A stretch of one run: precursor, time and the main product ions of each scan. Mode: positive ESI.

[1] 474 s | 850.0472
TOP at m/z 807.999.
HIGH at m/z 809.008 / 850.049.
MID at m/z 141.088 / 165.090 / 175.080 / 224.175 / 227.924 / 247.003 / 267.987 / 288.212 / 319.941 / 320.918 / 321.248 / 353.135 / 367.214 / 368.973 / 369.213 / 407.319 / 409.165 / 430.267 / 441.269 / 449.330 / 515.965 / 563.965 / 676.007 / 847.538 / 847.578.

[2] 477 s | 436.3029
TOP at m/z 253.220.
MID at m/z 97.065 / 98.983 / 104.041 / 105.028 / 121.107 / 137.098 / 149.063 / 156.140 / 211.101 / 249.073 / 262.239 / 274.254 / 279.124 / 323.260 / 388.345 / 399.258 / 420.283.
LOW at m/z 173.132 / 434.315.

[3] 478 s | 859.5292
TOP at m/z 441.259.
HIGH at m/z 429.255.
MID at m/z 163.070 / 175.133 / 219.156 / 229.190 / 259.148 / 286.269 / 291.245 / 311.149 / 322.961 / 328.982 / 361.166 / 363.183 / 365.188 / 437.206 / 451.313 / 453.193 / 455.284 / 480.401 / 559.516 / 669.470 / 675.406 / 849.058 / 856.504 / 856.641 / 857.581 / 859.540.

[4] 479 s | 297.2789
TOP at m/z 97.071 / 186.161 / 256.266 / 297.283.
HIGH at m/z 97.104 / 109.098 / 129.090 / 163.150 / 189.161 / 233.226 / 241.227 / 251.235 / 279.267 / 280.274.

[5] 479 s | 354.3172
TOP at m/z 331.299.
MID at m/z 77.005 / 95.024 / 107.083 / 137.101 / 199.177 / 207.210 / 222.056 / 273.262 / 291.265 / 307.273 / 308.264 / 309.085 / 313.294 / 313.327 / 314.292 / 332.306 / 333.306 / 351.217.

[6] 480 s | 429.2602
TOP at m/z 429.258.
MID at m/z 413.338 / 427.303 / 427.344.
LOW at m/z 107.086 / 177.162 / 211.203 / 217.204 / 220.174 / 233.196 / 281.251 / 288.188 / 316.247 / 351.230 / 355.175 / 370.304 / 385.333 / 389.229 / 408.306 / 409.343 / 410.388.

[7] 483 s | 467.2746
TOP at m/z 467.275.
MID at m/z 465.339 / 465.386.
LOW at m/z 97.098 / 114.052 / 153.125 / 187.143 / 191.106 / 201.161 / 202.165 / 219.167 / 223.169 / 228.103 / 239.216 / 247.162 / 257.193 / 259.140 / 354.304 / 359.209 / 391.336 / 401.251 / 410.354 / 411.334 / 429.323 / 437.270 / 451.358 / 451.428 / 465.262.

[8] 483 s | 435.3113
TOP at m/z 435.316.
MID at m/z 95.052 / 98.985 / 108.050 / 175.149 / 199.012 / 207.104 / 221.152 / 235.198 / 237.215 / 333.288 / 337.274 / 419.372 / 420.407 / 433.259 / 433.356.
LOW at m/z 149.054 / 375.354 / 377.285.

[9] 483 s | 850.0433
TOP at m/z 808.001.
HIGH at m/z 675.968 / 850.046.
MID at m/z 121.083 / 207.088 / 236.951 / 245.942 / 246.914 / 263.950 / 267.223 / 288.013 / 319.930 / 335.191 / 343.165 / 359.947 / 370.987 / 393.930 / 435.249 / 435.307 / 437.201 / 447.300 / 461.990 / 493.360 / 655.963 / 677.484 / 696.992 / 809.011 / 847.579.

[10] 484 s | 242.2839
TOP at m/z 242.286.
MID at m/z 183.017.

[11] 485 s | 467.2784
TOP at m/z 467.275.
HIGH at m/z 465.352.
MID at m/z 99.048 / 105.072 / 108.047 / 109.067 / 111.081 / 133.065 / 203.171 / 209.115 / 235.170 / 246.186 / 254.199 / 259.163 / 299.052 / 325.232 / 390.220 / 413.287 / 419.326 / 464.335 / 465.323.
LOW at m/z 151.111 / 266.262 / 279.195 / 326.246.

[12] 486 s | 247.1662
TOP at m/z 124.084.
MID at m/z 206.141.
LOW at m/z 125.091.

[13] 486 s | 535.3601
TOP at m/z 535.362.
HIGH at m/z 269.245.
MID at m/z 95.091 / 111.084 / 111.115 / 115.076 / 121.099 / 149.136 / 175.148 / 191.113 / 219.212 / 237.220 / 282.139 / 282.281 / 299.301 / 337.246 / 363.322 / 437.281 / 519.424 / 533.390.
LOW at m/z 143.093 / 193.115 / 270.219 / 281.141 / 346.222 / 492.220 / 519.278 / 532.357.

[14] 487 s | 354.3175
TOP at m/z 354.316.
HIGH at m/z 80.949 / 97.048 / 183.068 / 292.118 / 304.259 / 331.297.
MID at m/z 113.074 / 149.095 / 198.141 / 223.055 / 225.065 / 261.253 / 301.260 / 306.179 / 313.288 / 339.662.

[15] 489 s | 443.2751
TOP at m/z 443.277.
HIGH at m/z 441.370.
MID at m/z 83.049 / 93.070 / 171.150 / 196.102 / 199.195.
LOW at m/z 95.088 / 119.083 / 173.127 / 175.106 / 189.158 / 195.014 / 219.053 / 226.222 / 233.037 / 235.095 / 235.165 / 237.154 / 258.200 / 287.237 / 290.206 / 297.285 / 357.341 / 361.317 / 396.326 / 409.276 / 441.207.

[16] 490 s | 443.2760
TOP at m/z 443.276.
HIGH at m/z 441.387.
MID at m/z 96.088 / 97.066 / 109.101 / 125.092 / 149.131 / 173.132 / 177.039 / 177.163 / 207.176 / 207.203 / 212.199 / 217.203 / 233.150 / 237.100 / 259.175 / 301.248 / 359.237 / 377.353 / 380.299 / 405.333 / 423.355 / 424.383 / 427.358 / 441.208 / 441.246 / 441.309.

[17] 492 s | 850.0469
TOP at m/z 808.004.
HIGH at m/z 850.050.
MID at m/z 451.950 / 543.968 / 655.973 / 809.016.
LOW at m/z 299.931 / 443.269 / 580.381 / 846.567.

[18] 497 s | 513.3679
TOP at m/z 173.153.
HIGH at m/z 115.111 / 231.193 / 233.172 / 257.250.
MID at m/z 81.032 / 99.043 / 101.096 / 117.091 / 174.149 / 175.130 / 175.165 / 214.152 / 229.216 / 243.176 / 291.221 / 307.246 / 347.276 / 348.290 / 369.262 / 371.237 / 387.264 / 429.281 / 487.335 / 510.379.
LOW at m/z 185.138 / 251.183 / 389.254.

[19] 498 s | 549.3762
TOP at m/z 549.374.
MID at m/z 239.126.
LOW at m/z 109.101 / 115.107 / 133.090 / 139.108 / 152.116 / 173.157 / 175.141 / 175.161 / 193.079 / 195.116 / 207.876 / 215.121 / 221.196 / 237.216 / 247.209 / 251.115 / 263.163 / 263.207 / 267.205 / 295.152 / 297.283 / 300.286 / 514.398 / 532.471 / 533.535 / 547.388.

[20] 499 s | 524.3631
TOP at m/z 524.360.
MID at m/z 94.072 / 115.112 / 173.152 / 185.134 / 214.155 / 217.152 / 237.231 / 245.147 / 273.167 / 275.240 / 311.261 / 429.280 / 503.320 / 509.385 / 522.406.
LOW at m/z 97.097 / 117.092 / 171.145 / 173.119 / 219.211 / 227.124 / 330.969 / 371.245 / 413.358 / 491.370 / 507.414 / 522.600.

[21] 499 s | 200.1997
TOP at m/z 200.203.
MID at m/z 155.973.

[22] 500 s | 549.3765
TOP at m/z 549.379.
MID at m/z 89.060 / 215.163 / 239.125 / 251.214 / 269.256 / 359.247 / 547.399 / 547.461.
LOW at m/z 95.046 / 184.956 / 195.083 / 223.129 / 225.230 / 243.109 / 247.202 / 249.205 / 255.908 / 261.177 / 269.175 / 277.230 / 282.289 / 283.292 / 312.256 / 487.369 / 528.310 / 531.440 / 546.457.

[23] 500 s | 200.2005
TOP at m/z 200.198.
MID at m/z 130.123 / 153.960 / 158.150 / 159.078.

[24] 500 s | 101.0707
TOP at m/z 101.069.

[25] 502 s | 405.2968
TOP at m/z 405.300.
MID at m/z 189.128 / 250.183 / 259.242 / 271.247 / 403.234 / 403.318.
LOW at m/z 389.182 / 403.275 / 403.379.

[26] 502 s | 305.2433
TOP at m/z 305.242.
MID at m/z 255.871.

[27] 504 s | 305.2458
TOP at m/z 305.242.
MID at m/z 137.052 / 192.180 / 213.143 / 237.983 / 301.867 / 303.124.

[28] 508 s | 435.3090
TOP at m/z 149.059 / 269.246.
MID at m/z 98.985 / 125.141 / 150.065 / 163.076 / 173.083 / 255.228 / 270.249 / 433.321.

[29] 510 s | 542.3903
TOP at m/z 115.112 / 173.154.
HIGH at m/z 117.092 / 231.195 / 233.173.
MID at m/z 81.032 / 115.075 / 116.114 / 174.157 / 175.132 / 185.137 / 214.153 / 232.196 / 234.174 / 243.177 / 259.148 / 273.165 / 289.235 / 311.215 / 347.284 / 369.263 / 371.243 / 427.300 / 429.281 / 430.284 / 445.310 / 503.352 / 523.416.

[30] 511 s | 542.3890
TOP at m/z 173.153.
HIGH at m/z 115.111 / 117.091 / 231.195.
MID at m/z 97.103 / 101.098 / 116.114 / 174.154 / 175.130 / 185.133 / 214.156 / 232.197 / 233.174 / 234.175 / 243.230 / 249.204 / 289.232 / 291.212 / 311.221 / 347.279 / 369.265 / 387.272 / 429.281 / 430.284 / 485.342 / 487.320 / 488.320 / 503.355.

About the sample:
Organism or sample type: Homo sapiens
MS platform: maXis
Study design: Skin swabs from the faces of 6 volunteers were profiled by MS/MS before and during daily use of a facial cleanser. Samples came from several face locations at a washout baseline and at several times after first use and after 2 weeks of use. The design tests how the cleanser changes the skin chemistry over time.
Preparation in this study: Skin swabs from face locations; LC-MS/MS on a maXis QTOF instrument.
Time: day 1, 24 hours after first use
Treatment: Colgate facial cleanser
Material: facial skin swab
Dataset: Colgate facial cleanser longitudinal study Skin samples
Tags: Facial cleanser, skin, temporal
